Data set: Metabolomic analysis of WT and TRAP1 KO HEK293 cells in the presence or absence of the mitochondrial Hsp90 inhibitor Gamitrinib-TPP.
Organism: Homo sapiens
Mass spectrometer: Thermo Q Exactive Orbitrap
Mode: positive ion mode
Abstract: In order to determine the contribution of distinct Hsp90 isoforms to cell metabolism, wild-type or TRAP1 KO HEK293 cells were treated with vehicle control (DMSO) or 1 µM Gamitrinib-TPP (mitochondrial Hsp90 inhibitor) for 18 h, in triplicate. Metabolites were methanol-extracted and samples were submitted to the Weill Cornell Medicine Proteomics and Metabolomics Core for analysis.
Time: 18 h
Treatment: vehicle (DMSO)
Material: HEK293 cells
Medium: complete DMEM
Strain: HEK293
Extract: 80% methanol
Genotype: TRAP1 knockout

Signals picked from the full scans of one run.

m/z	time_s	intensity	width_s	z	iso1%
203.114	659	3.0e4	5	-	-
200.041	659	2.8e4	6	-	-
155.081	659	2.6e4	22	-	-
766.038	659	2.5e4	6	-	-
158.165	660	2.0e5	95	-	-
103.087	660	1.5e5	33	-	-
87.100	660	1.3e5	27	-	-
136.076	660	1.0e5	41	-	-
142.123	660	6.2e4	31	-	-
542.199	660	5.2e4	10	-	-
172.169	660	5.2e4	24	-	-
94.065	660	5.1e4	30	-	-
138.066	660	4.6e4	26	-	-
106.086	660	4.5e4	25	-	-
276.166	660	4.2e4	7	-	-
521.144	660	4.1e4	7	-	-
183.061	660	3.2e4	24	-	-
180.102	660	3.1e4	20	-	-
134.081	660	2.9e4	20	-	-
188.128	660	2.7e4	24	-	-
129.139	660	2.7e4	21	-	-
350.121	660	2.1e4	7	-	-
101.115	660	2.0e4	14	-	-
73.789	661	1.1e5	12	-	-
227.102	661	7.7e4	11	-	-
333.177	661	5.9e4	11	-	-
411.051	661	5.8e4	12	-	-
172.116	661	5.2e4	27	-	-
73.788	661	4.6e4	11	-	-
169.133	661	4.2e4	21	-	-
156.102	661	4.1e4	22	-	-
391.193	661	4.0e4	9	-	-
507.129	661	3.3e4	6	-	-
457.067	661	2.6e4	10	-	-
288.119	661	2.6e4	9	-	-
294.129	661	2.5e4	14	-	-
151.086	661	2.5e4	21	-	-
202.107	661	2.0e4	15	-	-
994.219	661	1.9e4	9	-	-
173.165	661	1.7e4	6	-	-
156.070	662	8.8e4	18	-	-
156.082	662	5.8e4	15	-	-
133.086	662	2.6e4	20	-	-
152.082	662	2.5e4	24	-	-
413.048	662	2.3e4	11	-	-
186.185	662	2.0e4	11	-	-
149.071	662	2.0e4	20	-	-
311.134	664	2.2e5	20	-	-
687.101	664	1.5e5	15	-	-
639.232	664	4.7e4	7	-	-
211.069	664	3.8e4	9	-	-
500.162	664	3.1e4	6	-	-
661.215	664	3.1e4	11	-	-
309.105	664	3.0e4	10	-	-
287.121	664	2.9e4	11	-	-
108.068	664	2.6e4	21	-	-
77.281	664	2.5e4	15	-	-
274.274	664	2.4e4	20	-	-
174.112	664	2.4e4	19	-	-
73.901	664	2.3e4	5	-	-
304.175	664	2.3e4	16	-	-
202.090	664	2.1e4	15	-	-
224.128	664	1.8e4	15	-	-
173.092	664	1.8e4	19	-	-
230.186	665	7.9e4	15	-	-
309.114	665	7.6e4	12	-	-
320.091	665	5.2e4	11	-	-
126.091	665	4.5e4	24	-	-
237.196	665	3.8e4	26	-	-
342.073	665	3.8e4	10	-	-
124.059	665	3.8e4	30	-	-
210.087	665	2.6e4	11	-	-
387.106	665	2.3e4	6	-	-
231.143	665	2.2e4	11	-	-
186.112	665	2.1e4	20	-	-
123.100	665	2.0e4	10	-	-
164.107	665	1.8e4	15	-	-
163.071	665	1.7e4	9	-	-
82.776	665	1.6e4	6	-	-
246.079	666	1.3e5	23	-	-
266.123	666	1.1e5	13	-	-
309.148	666	7.2e4	8	-	-
320.217	666	5.1e4	17	-	-
150.076	666	3.8e4	11	-	-
363.187	666	3.3e4	13	-	-
147.113	666	2.8e4	14	-	-
147.168	666	2.6e4	22	-	-
144.081	666	2.6e4	21	-	-
261.120	666	2.5e4	21	-	-
175.108	666	2.3e4	12	-	-
409.088	666	2.1e4	5	-	-
133.097	666	2.1e4	16	-	-
111.066	666	2.0e4	15	-	-
163.053	666	1.7e4	9	-	-
106.053	666	1.6e4	14	-	-
272.150	666	1.5e4	15	-	-
161.107	666	1.5e4	6	-	-
82.052	666	1.5e4	14	-	-
222.055	667	2.1e5	40	-	-
248.160	667	4.1e4	15	-	-
120.056	667	3.8e4	24	-	-
146.081	667	3.4e4	27	-	-
135.101	667	3.0e4	28	-	-
204.134	667	2.4e4	11	-	-
121.069	667	2.1e4	16	-	-
89.107	667	1.9e4	14	-	-
256.175	667	1.6e4	13	-	-
88.039	669	8.9e4	21	-	-
345.127	669	6.9e4	13	-	-
249.096	669	6.3e4	14	-	-
323.144	669	6.3e4	15	-	-
480.117	669	3.5e4	10	-	-
100.039	669	3.0e4	26	-	-
479.246	669	2.1e4	15	-	-
84.056	669	2.1e4	21	-	-
154.086	669	2.0e4	25	-	-
168.066	669	1.9e4	20	-	-
96.064	669	1.7e4	20	-	-
254.069	669	1.6e4	11	-	-
187.058	669	1.5e4	9	-	-
393.297	670	4.2e4	21	-	-
225.072	670	3.2e4	19	-	-
167.081	670	3.2e4	22	-	-
100.050	670	2.2e4	16	-	-
172.072	670	2.2e4	13	-	-
318.065	670	2.2e4	10	-	-
106.054	670	2.1e4	10	-	-
183.975	670	2.1e4	13	-	-
124.076	670	2.0e4	21	-	-
157.097	670	2.0e4	22	-	-
351.212	670	1.7e4	13	-	-
146.117	670	1.6e4	15	-	-
193.002	670	1.4e4	15	-	-
122.081	670	1.4e4	8	-	-
207.972	671	9.5e4	14	-	-
238.045	671	9.0e4	13	-	-
277.038	671	8.9e4	10	-	-
165.988	671	6.3e4	10	-	-
260.027	671	4.6e4	10	-	-
316.043	671	4.1e4	9	-	-
209.969	671	4.0e4	11	-	-
184.027	671	3.4e4	10	-	-
131.118	671	2.9e4	22	-	-
265.931	671	2.5e4	6	-	-
223.946	671	2.1e4	10	-	-
156.086	671	2.0e4	16	-	-
102.066	671	1.9e4	19	-	-
290.065	671	1.7e4	18	-	-
103.131	671	1.7e4	11	-	-
228.232	671	1.5e4	10	-	-
294.061	672	1.7e5	13	-	-
246.156	672	6.1e4	18	-	-
331.964	672	5.0e4	11	-	-
144.138	672	4.0e4	26	-	-
473.119	672	3.8e4	10	-	-
245.042	672	3.2e4	10	-	-
334.996	672	3.1e4	9	-	-
241.029	672	2.3e4	10	-	-
267.024	672	2.2e4	10	-	-
271.021	672	2.1e4	6	-	-
225.134	672	1.9e4	15	-	-
171.138	672	1.9e4	16	-	-
267.928	672	1.9e4	5	-	-
269.973	672	1.7e4	6	-	-
159.065	672	1.5e4	6	-	-
310.036	672	1.4e4	8	-	-
276.048	674	2.1e5	11	1	12
282.056	674	1.3e5	9	-	-
310.056	674	6.8e4	9	-	-
332.038	674	3.3e4	8	-	-
220.067	674	3.2e4	8	-	-
340.015	674	2.0e4	6	-	-
223.058	674	1.9e4	15	-	-
127.073	675	1.0e5	9	-	-
688.113	675	5.1e4	9	-	-
128.953	675	4.6e4	6	-	-
236.113	675	4.5e4	27	-	-
370.052	675	3.9e4	6	-	-
312.066	675	2.9e4	8	-	-
289.078	675	1.9e4	9	-	-
118.050	675	1.5e4	9	-	-
374.036	676	1.4e5	7	-	-
214.059	676	1.2e5	10	-	-
104.992	676	5.0e4	22	-	-
368.029	676	4.4e4	7	-	-
164.092	676	3.9e4	10	-	-
140.107	676	3.9e4	38	-	-
259.190	676	2.4e4	25	-	-
200.103	676	2.3e4	12	-	-
117.102	676	1.8e4	13	-	-
220.081	677	2.3e5	12	-	-
317.095	677	1.9e5	7	-	-
270.064	677	1.0e5	14	-	-
234.097	677	9.4e4	11	-	-
264.014	677	7.5e4	7	-	-
139.027	677	7.1e4	17	-	-
146.980	677	4.6e4	24	-	-
253.111	677	3.9e4	7	-	-
250.092	677	3.7e4	10	-	-
333.080	677	3.7e4	6	-	-
218.150	677	3.7e4	7	-	-
227.061	677	3.3e4	21	-	-
329.193	677	3.2e4	13	-	-
361.171	677	3.1e4	6	-	-
177.100	677	2.9e4	9	-	-
389.178	677	2.6e4	15	-	-
157.134	677	2.2e4	15	-	-
98.071	677	1.9e4	10	-	-
213.016	677	1.7e4	10	-	-
443.140	679	1.2e5	6	-	-
251.069	679	1.1e5	10	-	-
190.107	679	9.9e4	39	-	-
659.138	679	9.7e4	7	-	-
155.118	679	8.8e4	48	-	-
284.032	679	8.6e4	9	-	-
228.037	679	7.8e4	12	-	-
280.139	679	7.1e4	12	-	-
557.103	679	5.7e4	6	-	-
345.084	679	5.1e4	7	-	-
386.068	679	4.6e4	5	-	-
76.021	679	4.4e4	5	-	-
199.039	679	4.2e4	26	-	-
204.086	679	3.4e4	15	-	-
419.188	679	3.3e4	5	-	-
295.113	680	1.3e5	13	-	-
842.204	680	9.4e4	8	-	-
531.136	680	8.2e4	8	-	-
98.983	680	8.0e4	8	-	-
177.033	680	6.0e4	16	-	-
391.284	681	1.2e5	40	1	25
360.150	681	1.2e5	24	-	-
162.021	681	8.1e4	7	-	-
718.185	681	6.7e4	6	-	-
536.123	681	5.2e4	7	-	-
113.071	681	5.0e4	30	-	-
306.075	682	2.2e5	14	-	-
353.123	682	1.7e5	13	-	-
323.101	682	1.2e5	11	-	-
241.049	682	7.4e4	27	-	-
136.112	682	6.6e4	9	-	-
241.227	683	6.5e4	8	-	-
71.072	683	6.4e4	12	-	-
308.057	683	4.6e4	12	-	-
322.070	683	3.6e4	6	-	-
184.115	683	3.2e4	6	-	-
84.044	685	2.2e5	11	-	-
184.046	685	2.2e5	5	-	-
820.222	685	1.6e5	14	1	39
76.021	685	1.3e5	7	-	-
542.662	685	1.1e5	7	-	-
343.123	685	8.5e4	28	-	-
340.081	685	7.7e4	23	-	-
799.241	685	4.2e4	9	-	-
550.205	686	2.1e5	12	-	-
674.223	686	1.5e5	13	-	-
186.073	686	4.7e4	17	-	-
111.092	686	3.8e4	14	-	-
164.136	686	3.3e4	13	-	-
399.074	687	1.6e5	15	-	-
246.116	687	1.3e5	14	-	-
162.022	687	1.1e5	11	-	-
77.021	687	1.1e5	15	-	-
519.178	687	1.0e5	17	-	-
137.046	687	1.0e5	39	-	-
104.106	687	4.9e4	18	-	-
76.020	687	3.9e4	15	-	-
233.059	688	1.7e5	17	-	-
340.111	688	1.3e5	12	-	-
91.783	688	1.2e5	13	-	-
798.240	689	1.6e5	12	-	-
332.068	689	1.2e5	7	-	-
206.077	689	1.0e5	45	-	-
604.672	689	9.5e4	15	-	-
551.124	689	4.0e4	14	-	-
291.064	689	3.7e4	14	-	-
258.110	691	1.0e5	11	-	-
758.214	691	9.0e4	17	-	-
405.095	691	4.2e4	9	-	-
429.102	692	1.0e5	8	-	-
71.073	692	6.7e4	7	-	-
529.113	693	1.8e5	18	-	-
229.227	693	1.6e5	12	-	-
99.055	693	9.6e4	5	-	-
172.133	693	9.0e4	18	-	-
80.973	693	4.7e4	18	-	-
184.092	694	2.3e5	18	-	-
264.054	694	1.8e5	28	-	-
462.120	694	1.4e5	7	-	-
171.095	694	1.2e5	491	-	-
131.047	694	1.1e5	13	-	-
128.143	694	1.1e5	6	-	-
370.587	694	8.7e4	7	-	-
140.010	694	4.7e4	19	-	-
613.158	694	4.5e4	14	-	-
92.012	694	3.2e4	12	-	-
184.095	695	2.1e5	22	-	-
148.045	695	1.7e5	6	-	-
130.044	695	1.7e5	7	-	-
184.049	695	1.5e5	12	-	-
184.101	695	1.4e5	19	-	-
561.197	695	1.2e5	15	-	-
252.107	695	8.2e4	8	-	-
178.024	695	4.9e4	29	-	-
134.081	695	4.5e4	14	-	-
157.045	695	4.2e4	15	-	-
189.087	696	2.1e5	13	-	-
331.126	696	1.7e5	15	-	-
595.158	696	1.6e5	12	-	-
361.089	696	1.4e5	13	-	-
617.140	696	9.9e4	9	-	-
487.072	696	9.2e4	12	-	-
151.097	696	9.1e4	458	-	-
676.188	696	8.6e4	7	-	-
85.028	696	3.8e4	12	-	-
146.981	696	3.5e4	11	-	-
172.060	698	1.8e5	15	-	-
190.107	698	1.2e5	14	-	-
490.176	698	9.1e4	14	-	-
138.091	698	7.9e4	19	-	-
250.093	698	4.5e4	8	-	-
405.197	698	3.7e4	11	-	-
75.031	698	3.5e4	15	-	-
168.032	699	2.0e5	8	-	-
494.126	699	1.5e5	9	-	-
224.027	699	8.4e4	13	-	-
300.006	699	7.8e4	17	-	-
164.074	699	4.4e4	15	-	-
305.101	699	4.1e4	9	-	-
473.137	699	3.6e4	13	-	-
359.148	700	9.7e4	11	-	-
270.064	701	2.3e5	15	-	-
295.113	701	2.3e5	12	-	-
148.075	701	1.1e5	9	-	-
339.077	701	1.1e5	9	-	-
148.036	701	1.0e5	12	-	-
148.081	701	9.8e4	7	-	-
148.012	701	7.8e4	9	-	-
326.030	701	3.3e4	12	-	-
307.575	701	3.2e4	9	-	-
431.085	701	2.4e4	8	-	-
354.111	702	1.4e5	12	-	-
308.579	702	1.2e5	8	-	-
148.047	702	1.2e5	8	-	-
449.088	702	1.1e5	17	-	-
194.084	702	1.1e5	25	-	-
361.059	702	1.1e5	8	-	-
505.082	702	1.0e5	13	-	-
452.112	702	8.5e4	9	-	-
472.144	702	8.5e4	14	-	-
698.170	702	5.8e4	6	-	-
359.562	702	5.7e4	9	-	-
370.004	702	3.2e4	10	-	-
557.103	702	2.2e4	8	-	-
332.038	704	2.0e5	12	-	-
226.037	704	8.8e4	12	-	-
186.016	704	7.7e4	6	-	-
137.071	704	7.1e4	58	-	-
531.079	704	5.7e4	8	-	-
382.106	704	5.4e4	8	-	-
167.048	704	5.3e4	17	-	-
317.083	704	2.8e4	7	-	-
298.090	704	2.3e4	10	-	-
336.576	705	7.2e4	17	-	-
89.071	705	5.9e4	435	-	-
401.140	705	5.7e4	20	-	-
139.050	705	5.7e4	64	-	-
207.998	705	5.4e4	14	-	-
124.039	705	5.4e4	151	-	-
158.096	705	5.1e4	442	-	-
326.014	705	4.7e4	5	-	-
141.066	705	4.4e4	23	-	-
97.076	705	4.3e4	443	-	-
417.142	705	2.8e4	7	-	-
579.085	705	2.7e4	5	-	-
202.180	706	1.8e5	494	-	-
317.095	706	6.5e4	12	-	-
304.032	706	5.0e4	28	-	-
188.176	706	4.4e4	56	-	-
208.059	706	4.1e4	17	-	-
516.107	706	3.7e4	7	-	-
120.056	706	3.6e4	171	-	-
308.072	706	3.1e4	13	-	-
184.113	706	2.8e4	4	-	-
144.065	707	9.9e4	12	-	-
94.053	707	4.9e4	22	-	-
301.563	707	4.8e4	10	-	-
98.060	707	4.2e4	446	-	-
186.034	707	4.2e4	57	-	-
113.071	707	4.1e4	441	-	-
421.112	707	4.1e4	8	-	-
237.196	707	4.1e4	438	-	-
140.002	707	3.9e4	44	-	-
277.103	707	2.8e4	6	-	-
96.044	708	7.4e4	434	-	-
126.091	708	5.2e4	446	-	-
172.170	708	4.1e4	435	-	-
198.168	708	3.1e4	42	-	-
116.034	710	1.3e5	16	-	-
768.121	710	1.0e5	15	1	23
347.043	710	6.9e4	10	-	-
